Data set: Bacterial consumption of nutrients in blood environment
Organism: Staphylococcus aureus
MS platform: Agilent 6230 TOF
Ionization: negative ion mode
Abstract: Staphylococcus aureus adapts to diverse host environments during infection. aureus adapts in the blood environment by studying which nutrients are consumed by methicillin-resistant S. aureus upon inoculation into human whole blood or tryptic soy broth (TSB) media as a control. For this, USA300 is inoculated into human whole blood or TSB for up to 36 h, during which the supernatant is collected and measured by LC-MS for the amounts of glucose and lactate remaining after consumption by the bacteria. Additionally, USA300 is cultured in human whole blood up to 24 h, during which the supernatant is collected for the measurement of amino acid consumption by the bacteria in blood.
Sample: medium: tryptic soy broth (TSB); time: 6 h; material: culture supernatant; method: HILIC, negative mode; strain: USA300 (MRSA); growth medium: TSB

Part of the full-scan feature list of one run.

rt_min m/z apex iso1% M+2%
7.13 584.805 1.0e4 - -
7.13 668.766 9.0e3 - -
7.13 148.050 8.7e3 - -
7.13 736.753 6.9e3 - -
7.13 804.743 6.0e3 - -
7.14 432.856 1.7e4 - -
7.14 1021.636 7.9e3 - -
7.16 280.907 3.4e4 - -
7.16 516.817 1.4e4 - -
7.16 768.701 1.0e4 - -
7.18 532.791 1.7e4 - -
7.18 616.752 1.2e4 - -
7.18 684.740 1.1e4 - -
7.18 405.013 1.1e4 - -
7.18 473.001 7.7e3 - -
7.18 852.664 7.0e3 - -
7.18 1037.989 5.8e3 - -
7.19 321.051 4.4e4 - -
7.19 448.830 2.0e4 11 41
7.19 323.050 7.2e3 - -
7.21 129.963 9.7e3 - -
7.21 618.751 6.8e3 - -
7.21 488.975 6.7e3 - -
7.21 936.625 6.3e3 - -
7.23 182.043 1.6e4 - -
7.24 266.004 8.1e3 - -
7.24 198.016 7.7e3 - -
7.26 114.054 1.3e4 - -
7.26 250.028 8.6e3 - -
7.28 201.086 7.6e3 - -
7.28 1021.610 7.2e3 - -
7.29 466.889 8.1e3 - -
7.29 618.837 7.6e3 - -
7.29 770.781 7.2e3 - -
7.31 382.928 1.2e4 - -
7.31 366.954 1.0e4 - -
7.31 550.851 6.4e3 - -
7.33 215.006 4.4e4 - -
7.33 199.032 4.4e4 9 -
7.33 298.967 1.6e4 - -
7.33 534.876 1.2e4 - -
7.33 450.916 1.1e4 - -
7.33 267.018 7.9e3 - -
7.33 702.797 7.3e3 - -
7.33 686.822 6.6e3 - -
7.33 301.054 5.9e3 - -
7.34 282.993 1.5e4 - -
7.34 182.046 1.0e4 - -
7.36 602.863 6.1e3 - -
7.41 218.937 1.1e4 - -
7.44 1021.606 6.9e3 - -
7.49 1047.065 7.6e3 - -
7.51 665.213 3.4e4 30 11
7.51 879.141 2.4e4 39 27
7.51 1031.090 8.9e3 44 44
7.51 1115.052 6.1e3 - -
7.53 779.206 1.9e4 35 15
7.53 863.167 1.8e4 29 18
7.53 963.102 1.4e4 36 33
7.53 947.128 1.2e4 34 34
7.53 701.192 9.3e3 33 54
7.53 785.152 7.8e3 30 54
7.59 154.977 8.7e3 - -
7.59 575.231 5.8e3 - -
7.63 213.047 7.7e3 - -
7.64 145.060 1.6e4 - -
7.66 345.176 1.9e4 - -
7.66 1037.992 6.3e3 - -
7.68 196.071 1.5e4 - -
7.69 752.727 7.2e3 - -
7.71 364.868 2.5e4 - -
7.71 836.688 7.1e3 - -
7.73 198.945 9.5e3 - -
7.73 232.092 8.0e3 - -
7.73 282.906 6.5e3 - -
7.73 556.962 6.3e3 - -
7.74 652.372 1.2e4 37 -
7.78 600.778 1.2e4 - -
7.78 240.088 6.3e3 - -
7.79 366.867 8.3e3 - -
7.83 420.152 7.7e3 - -
7.83 352.160 7.7e3 - -
7.84 309.131 8.5e3 - -
7.84 791.333 6.5e3 48 -
7.84 753.378 5.8e3 47 -
7.86 192.076 1.3e4 - -
7.88 534.790 7.1e3 - -
7.88 1038.000 6.0e3 - -
7.93 387.148 4.9e4 - -
7.94 734.348 2.1e4 39 -
7.94 718.373 7.6e3 46 -
7.98 650.387 5.0e4 37 -
7.98 212.919 4.5e4 - -
7.98 818.312 5.8e3 - -
7.99 464.804 1.5e4 - -
7.99 811.419 8.8e3 - -
8.03 548.765 1.1e4 - -
8.03 784.675 8.1e3 - -
8.04 700.714 1.1e4 - -
8.04 849.375 9.9e3 51 27
8.04 298.880 8.7e3 - -
8.04 306.073 8.7e3 - -
8.04 466.803 7.4e3 - -
8.04 252.145 6.2e3 - -
8.06 868.637 5.9e3 - -
8.09 296.881 3.5e4 - -
8.09 130.957 2.7e4 - -
8.09 380.842 2.2e4 - -
8.09 301.001 8.5e3 - -
8.09 606.725 6.0e3 - -
8.09 690.687 5.9e3 - -
8.11 426.234 3.2e4 26 -
8.11 702.713 6.3e3 - -
8.13 370.814 7.0e3 - -
8.14 632.727 7.7e3 - -
8.16 510.205 9.6e3 - -
8.16 246.108 6.4e3 - -
8.16 716.689 5.8e3 - -
8.17 442.229 4.2e4 25 6
8.19 382.841 8.6e3 - -
8.21 704.303 2.1e4 - -
8.21 526.191 1.2e4 32 -
8.21 313.096 7.7e3 - -
8.21 454.776 6.3e3 - -
8.21 1022.576 6.0e3 - -
8.26 120.927 1.0e4 - -
8.26 705.307 9.6e3 - -
8.26 1098.561 7.5e3 67 -
8.26 286.853 7.4e3 - -
8.27 378.917 7.4e3 - -
8.29 214.918 9.4e3 - -
8.29 237.986 6.2e3 - -
8.29 696.392 6.0e3 - -
8.31 218.932 4.4e4 - -
8.34 187.107 1.1e4 - -
8.39 968.005 2.2e4 15 -
8.39 216.097 1.4e4 - -
8.39 220.932 1.2e4 - -
8.41 118.929 2.4e4 - -
8.41 202.891 9.8e3 - -
8.41 251.098 7.4e3 - -
8.41 438.802 6.8e3 - -
8.41 413.220 5.9e3 - -
8.42 522.763 6.4e3 - -
8.44 460.329 6.6e3 - -
8.46 412.219 2.3e4 - -
8.46 145.929 6.3e3 - -
8.49 354.840 6.6e3 - -
8.51 136.989 6.2e3 - -
8.51 496.182 5.7e3 52 -
8.56 621.200 6.9e3 37 -
8.56 270.879 6.0e3 - -
8.59 266.932 8.4e3 - -
8.61 173.092 1.6e4 - -
8.62 677.544 8.9e3 - -
8.67 242.086 1.4e4 - -
8.67 428.214 8.3e3 - -
8.69 90.126 6.6e3 - -
8.71 649.512 3.1e4 - -
8.71 258.048 1.2e4 - -
8.71 131.081 7.7e3 - -
8.71 220.072 5.8e3 - -
8.72 685.358 8.1e3 - -
8.72 210.065 7.2e3 - -
8.72 668.344 7.2e3 48 -
8.74 756.296 2.2e4 - -
8.74 1141.763 1.0e4 71 35
8.74 568.308 6.1e3 - -
8.74 746.268 5.7e3 - -
8.76 252.145 2.7e4 - -
8.76 341.181 1.3e4 - -
8.77 610.116 5.7e3 - -
8.79 672.335 2.6e4 43 -
8.79 757.299 1.0e4 - -
8.81 228.097 2.6e4 - -
8.81 299.153 1.9e4 17 -
8.81 740.322 1.1e4 45 -
8.81 489.205 8.2e3 - -
8.81 253.146 5.7e3 - -
8.82 65.999 1.3e4 - -
8.84 526.155 1.3e4 32 -
8.84 481.135 8.5e3 - -
8.84 1021.613 7.2e3 - -
8.84 827.269 6.0e3 45 -
8.86 587.128 6.4e3 - -
8.87 488.199 2.7e4 - -
8.87 321.064 1.9e4 - -
8.87 510.181 8.9e3 34 -
8.87 182.987 6.2e3 - -
8.89 232.092 2.2e4 - -
8.91 480.131 4.5e4 - -
8.92 154.037 6.4e3 - -
8.92 253.142 6.0e3 - -
8.94 181.976 6.5e3 - -
8.94 316.052 6.1e3 - -
8.96 331.002 1.4e4 18 -
8.96 186.917 8.7e3 - -
8.96 326.077 8.6e3 - -
8.96 300.075 6.7e3 - -
8.97 333.007 1.2e4 - -
